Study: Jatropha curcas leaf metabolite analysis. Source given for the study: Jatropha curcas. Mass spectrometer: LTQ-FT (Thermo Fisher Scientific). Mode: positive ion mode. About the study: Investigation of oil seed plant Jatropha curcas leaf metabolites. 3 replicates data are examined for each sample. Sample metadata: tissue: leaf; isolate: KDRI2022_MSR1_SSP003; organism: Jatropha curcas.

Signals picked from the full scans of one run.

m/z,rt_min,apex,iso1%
304.641,14.94,8.2e3,-
405.196,14.94,4.1e3,-
305.136,14.94,4.1e3,-
382.029,14.94,3.7e3,-
213.018,14.94,3.0e3,-
309.004,14.97,4.9e3,-
405.459,15.02,3.8e3,-
626.279,15.02,3.7e3,-
379.039,15.11,1.9e4,-
307.994,15.11,1.1e4,-
304.641,15.11,7.9e3,-
470.357,15.11,5.7e3,-
541.280,15.11,5.0e3,-
405.208,15.11,4.9e3,36
570.827,15.11,4.7e3,-
415.198,15.11,4.5e3,-
391.284,15.11,3.7e3,-
632.266,15.11,3.6e3,-
309.004,15.13,4.5e3,-
405.459,15.13,4.4e3,-
324.207,15.13,4.1e3,-
311.001,15.13,3.9e3,-
641.271,15.13,3.0e3,-
379.039,15.22,1.6e4,-
470.357,15.22,4.0e3,-
818.414,15.24,3.2e3,-
359.753,15.30,3.0e3,-
271.189,15.39,1.1e4,24
249.206,15.39,7.6e3,16
415.448,15.41,3.3e3,-
311.995,15.44,1.3e4,-
608.268,15.44,4.2e3,-
405.196,15.44,4.1e3,-
541.282,15.44,3.3e3,-
551.352,15.44,3.1e3,-
540.613,15.47,9.4e3,-
553.930,15.47,5.8e3,-
382.029,15.47,4.6e3,-
626.280,15.64,4.1e3,-
236.184,15.67,1.0e4,-
249.207,15.67,5.5e3,-
1124.649,15.67,4.4e3,-
821.391,15.67,3.2e3,-
359.749,15.67,3.0e3,-
213.018,15.67,2.9e3,-
309.004,15.69,5.4e3,-
304.645,15.69,3.7e3,-
470.357,15.75,5.2e3,-
832.398,15.75,3.2e3,61
405.447,15.78,3.5e3,-
405.208,15.81,4.5e3,-
208.040,15.81,4.4e3,-
236.184,15.84,1.0e4,-
540.947,15.84,8.3e3,-
415.198,15.84,5.8e3,-
405.459,15.84,4.2e3,-
271.188,15.86,1.6e4,-
307.994,15.86,1.1e4,-
305.136,15.86,4.6e3,-
304.641,15.98,8.0e3,-
309.004,15.98,4.4e3,-
405.196,15.98,4.2e3,-
391.285,15.98,3.6e3,-
236.184,16.00,1.3e4,-
271.189,16.06,1.2e4,-
811.903,16.06,5.3e3,-
539.600,16.06,3.0e3,-
249.206,16.09,5.7e3,-
213.018,16.09,3.1e3,-
470.357,16.11,5.3e3,-
405.208,16.11,5.1e3,-
405.447,16.11,3.5e3,-
305.136,16.14,4.2e3,-
405.459,16.14,3.2e3,-
541.282,16.20,3.2e3,-
311.995,16.22,1.3e4,-
379.039,16.25,1.7e4,-
235.183,16.25,8.9e3,-
304.641,16.25,7.5e3,-
304.634,16.25,6.3e3,-
311.001,16.25,5.1e3,-
405.196,16.28,4.1e3,-
303.118,16.31,8.2e3,-
266.233,16.33,5.2e3,-
288.922,16.33,2.9e3,-
303.119,16.36,1.4e4,-
381.036,16.36,8.8e3,-
609.304,16.36,3.0e3,-
843.455,16.39,4.7e3,42
236.184,16.50,1.0e4,-
305.136,16.50,4.1e3,-
307.994,16.61,1.2e4,-
305.136,16.61,4.6e3,-
379.039,16.64,2.0e4,-
304.641,16.64,9.3e3,-
810.439,16.64,5.7e3,-
405.196,16.64,4.6e3,-
819.987,16.64,3.4e3,-
208.039,16.70,5.7e3,-
304.634,16.73,6.9e3,-
415.198,16.73,4.5e3,-
249.206,16.75,6.6e3,-
470.357,16.75,6.4e3,-
405.459,16.75,4.7e3,-
208.040,16.78,2.9e3,-
391.284,16.81,3.1e3,-
249.206,16.84,7.9e3,-
610.212,16.84,5.1e3,-
570.827,16.84,5.0e3,-
415.449,16.84,4.4e3,-
889.197,16.84,3.0e3,-
271.188,16.86,1.4e4,-
540.613,16.86,1.0e4,80
867.215,16.86,8.8e3,74
304.634,16.86,7.4e3,-
309.004,16.86,5.7e3,-
382.029,16.86,5.1e3,-
266.233,16.86,5.0e3,-
405.196,16.86,4.3e3,-
405.447,16.86,4.0e3,-
867.198,16.89,3.9e3,40
553.930,16.92,5.6e3,-
311.995,16.98,1.4e4,-
405.196,16.98,4.4e3,-
271.188,17.00,1.6e4,-
304.634,17.00,6.9e3,-
305.142,17.03,5.3e3,-
821.391,17.08,4.1e3,51
359.752,17.08,3.7e3,-
757.199,17.14,8.8e3,-
415.198,17.14,4.1e3,-
539.582,17.14,3.0e3,-
304.641,17.16,9.4e3,-
570.325,17.16,6.6e3,-
304.635,17.16,6.4e3,-
213.018,17.19,3.8e3,-
305.136,17.22,4.7e3,-
307.994,17.25,1.2e4,-
405.208,17.25,5.5e3,46
311.001,17.25,4.6e3,-
743.033,17.25,3.7e3,-
415.198,17.27,4.9e3,-
405.447,17.27,4.3e3,-
266.233,17.27,4.1e3,-
1123.648,17.33,7.8e3,-
220.118,17.33,3.6e3,-
359.756,17.33,3.1e3,-
269.810,17.33,3.1e3,-
208.038,17.33,2.9e3,-
236.185,17.35,9.4e3,-
415.448,17.35,3.4e3,-
382.029,17.38,4.0e3,-
818.414,17.41,3.9e3,-
213.018,17.41,3.1e3,-
309.004,17.43,5.5e3,-
266.233,17.43,3.2e3,-
272.191,17.49,3.4e3,-
415.449,17.54,3.9e3,-
208.039,17.57,5.4e3,-
266.232,17.59,3.6e3,-
819.987,17.59,3.2e3,-
379.038,17.65,1.7e4,-
304.634,17.65,7.1e3,-
470.357,17.65,5.9e3,-
553.930,17.65,4.9e3,-
405.208,17.65,4.7e3,-
405.459,17.65,4.4e3,-
541.280,17.65,4.3e3,-
304.641,17.67,9.5e3,-
377.032,17.67,6.8e3,-
311.988,17.67,4.3e3,-
382.029,17.67,3.9e3,-
311.001,17.70,4.1e3,-
539.599,17.73,3.1e3,-
309.004,17.81,6.1e3,-
208.039,17.81,5.5e3,-
271.188,17.86,1.6e4,-
307.994,17.86,1.2e4,-
305.136,17.86,5.4e3,-
811.903,17.86,4.3e3,-
821.391,17.86,4.0e3,-
379.039,17.89,2.0e4,-
540.947,17.89,8.4e3,-
553.930,17.89,4.6e3,-
405.459,17.89,4.6e3,-
570.827,17.89,4.1e3,-
324.207,17.89,3.6e3,-
632.266,17.89,3.5e3,-
819.987,17.89,3.4e3,-
469.354,17.92,2.0e4,30
304.641,17.92,9.7e3,-
304.634,17.92,8.5e3,-
810.941,17.92,4.9e3,-
832.398,17.92,4.9e3,-
470.357,18.03,7.2e3,-
382.029,18.03,4.9e3,-
608.275,18.03,4.1e3,-
541.281,18.03,3.9e3,-
626.279,18.03,3.9e3,-
304.638,18.03,3.2e3,-
1123.726,18.03,3.1e3,50
236.184,18.05,1.2e4,-
359.730,18.05,3.1e3,-
213.018,18.05,2.9e3,-
397.110,18.08,1.0e4,-
539.639,18.08,3.7e3,-
379.039,18.13,1.4e4,-
397.111,18.16,1.8e4,-
392.155,18.16,1.1e4,-
1124.650,18.16,4.9e3,-
397.100,18.16,3.1e3,-
459.081,18.19,6.3e3,-
305.142,18.19,5.8e3,-
405.208,18.19,5.3e3,-
382.029,18.21,5.1e3,-
309.004,18.21,5.0e3,-
405.447,18.21,4.5e3,-
811.877,18.21,3.3e3,-
821.863,18.21,3.2e3,-
492.339,18.21,3.2e3,-
294.264,18.21,3.2e3,-
579.270,18.21,2.9e3,-
415.198,18.24,5.7e3,-
208.039,18.24,4.7e3,-
296.971,18.27,3.3e3,-
311.995,18.30,1.2e4,-
304.641,18.30,9.7e3,-
609.237,18.30,3.6e3,43
304.630,18.30,3.0e3,-
236.184,18.32,1.4e4,-
266.233,18.32,6.6e3,-
305.136,18.32,5.0e3,-
541.282,18.32,4.3e3,-
359.753,18.32,3.8e3,-
391.284,18.32,3.6e3,-
271.188,18.41,1.5e4,-
309.004,18.41,5.1e3,-
1045.262,18.41,3.3e3,-
607.241,18.41,3.2e3,-
608.268,18.43,5.7e3,-
1124.649,18.46,4.6e3,-
553.930,18.48,6.1e3,-
379.029,18.48,4.8e3,-
609.304,18.48,4.0e3,-
311.992,18.48,3.2e3,-
553.589,18.48,3.0e3,-
319.137,18.48,2.9e3,-
236.185,18.51,9.9e3,-
381.036,18.51,9.2e3,-
470.357,18.51,6.5e3,-
305.142,18.51,5.4e3,-
551.352,18.51,3.4e3,-
561.840,18.51,3.2e3,-
553.596,18.54,1.4e4,-
380.022,18.54,1.2e4,-
491.336,18.54,6.4e3,-
208.039,18.54,6.2e3,-
311.001,18.54,5.3e3,-
405.459,18.54,4.3e3,-
236.184,18.59,1.3e4,-
743.033,18.59,3.0e3,-
539.601,18.62,3.4e3,-
553.262,18.64,1.5e4,-
304.641,18.64,9.7e3,-
540.947,18.64,8.8e3,-
405.198,18.64,4.6e3,-
309.004,18.73,3.7e3,-
405.458,18.73,3.4e3,-
570.325,18.83,6.0e3,-
470.357,18.83,5.0e3,-
236.184,18.86,1.4e4,-
506.187,18.86,9.8e3,-
249.206,18.86,9.2e3,-
309.004,18.86,6.1e3,-
405.459,18.86,4.0e3,-
272.191,18.86,4.0e3,-
511.142,18.89,7.1e3,-
405.208,18.89,5.8e3,-
311.001,18.89,5.2e3,-
541.282,18.92,5.0e3,-
208.040,18.92,4.8e3,-
379.039,18.95,2.0e4,-
553.931,18.95,5.2e3,-
381.036,18.98,8.9e3,-
382.029,18.98,4.6e3,-
309.004,18.98,4.3e3,-
470.357,19.01,6.0e3,-
405.447,19.01,3.9e3,-
379.039,19.10,1.7e4,-
235.183,19.10,6.2e3,-
311.001,19.10,4.5e3,-
271.189,19.16,1.2e4,-
821.893,19.16,4.3e3,-
405.208,19.19,5.1e3,46
405.196,19.19,4.4e3,-
311.001,19.19,3.8e3,-
405.447,19.19,3.4e3,-
304.634,19.22,6.3e3,-
405.459,19.22,4.9e3,-
309.004,19.28,4.4e3,-
1123.648,19.31,6.9e3,-
553.930,19.31,4.2e3,-
323.074,19.34,6.0e3,-
767.202,19.40,3.0e3,-
249.206,19.43,7.2e3,-
829.389,19.43,3.6e3,-
213.018,19.43,3.2e3,-
379.039,19.46,1.9e4,-
405.447,19.46,4.1e3,-
415.449,19.46,3.5e3,-
741.203,19.46,3.5e3,-
405.206,19.49,5.0e3,-
609.304,19.49,3.0e3,-
208.039,19.55,6.1e3,-
309.004,19.55,5.7e3,-
261.131,19.55,3.8e3,-
304.641,19.58,9.9e3,-
304.634,19.58,7.4e3,-
405.208,19.58,6.0e3,-
311.001,19.58,4.5e3,-
415.198,19.58,4.4e3,-
311.988,19.58,3.8e3,-
379.039,19.61,2.0e4,-
271.188,19.61,1.6e4,-
236.184,19.61,1.5e4,-
405.459,19.61,4.9e3,-
811.877,19.61,3.5e3,-
492.339,19.66,3.1e3,-
553.931,19.69,7.4e3,-
382.029,19.69,4.7e3,-
271.188,19.75,1.3e4,-
641.271,19.78,3.0e3,-
381.036,19.81,9.3e3,-
491.336,19.81,7.0e3,-
810.439,19.81,5.4e3,-
405.449,19.81,4.2e3,-
832.398,19.81,3.2e3,-
203.096,19.81,3.2e3,-
235.174,19.90,3.7e3,-
309.004,19.93,6.4e3,-
305.142,19.93,5.4e3,-
249.206,19.96,7.4e3,27
405.196,19.96,5.6e3,-
208.039,19.96,5.2e3,-
405.207,19.96,5.2e3,43
405.447,19.96,3.8e3,-
415.448,19.96,3.1e3,-
817.990,19.99,6.8e3,-
266.233,19.99,4.8e3,-
510.194,20.01,3.4e3,-
304.641,20.04,9.5e3,43
1124.649,20.07,5.2e3,-
1118.723,20.16,1.9e4,-
271.188,20.16,1.8e4,-
304.634,20.16,8.5e3,-
309.004,20.16,6.8e3,-
305.136,20.16,5.6e3,-
405.196,20.16,5.4e3,-
821.391,20.16,3.8e3,-
611.263,20.16,3.3e3,-
296.971,20.16,3.1e3,-
379.039,20.19,2.1e4,-
311.995,20.19,1.6e4,19
208.039,20.19,6.8e3,-
743.033,20.19,3.7e3,-
359.748,20.19,3.4e3,-
307.994,20.24,1.4e4,-
405.459,20.24,5.2e3,-
819.987,20.24,3.9e3,-
438.154,20.24,3.7e3,-
272.191,20.24,3.5e3,-
492.339,20.24,3.4e3,-
818.915,20.24,3.2e3,-
208.036,20.24,3.1e3,-
391.284,20.24,3.0e3,-
811.921,20.27,1.5e4,-
304.641,20.27,9.9e3,-
377.032,20.27,6.5e3,-
309.004,20.27,6.4e3,-
405.208,20.27,6.2e3,-
626.279,20.27,4.6e3,-
541.281,20.27,4.6e3,-
405.447,20.27,4.5e3,-
814.945,20.27,4.4e3,40
203.097,20.27,2.9e3,-
213.018,20.30,3.2e3,-
415.449,20.33,4.3e3,-
814.973,20.33,4.2e3,-
415.197,20.33,3.8e3,-
609.304,20.39,3.4e3,-
304.642,20.41,8.6e3,-
304.634,20.41,7.9e3,-
311.001,20.41,5.3e3,-
405.459,20.41,4.8e3,-
553.930,20.41,4.3e3,-
822.911,20.41,3.4e3,-
635.297,20.41,3.0e3,-
415.198,20.45,4.3e3,-
271.189,20.47,1.1e4,29
249.206,20.50,6.7e3,-
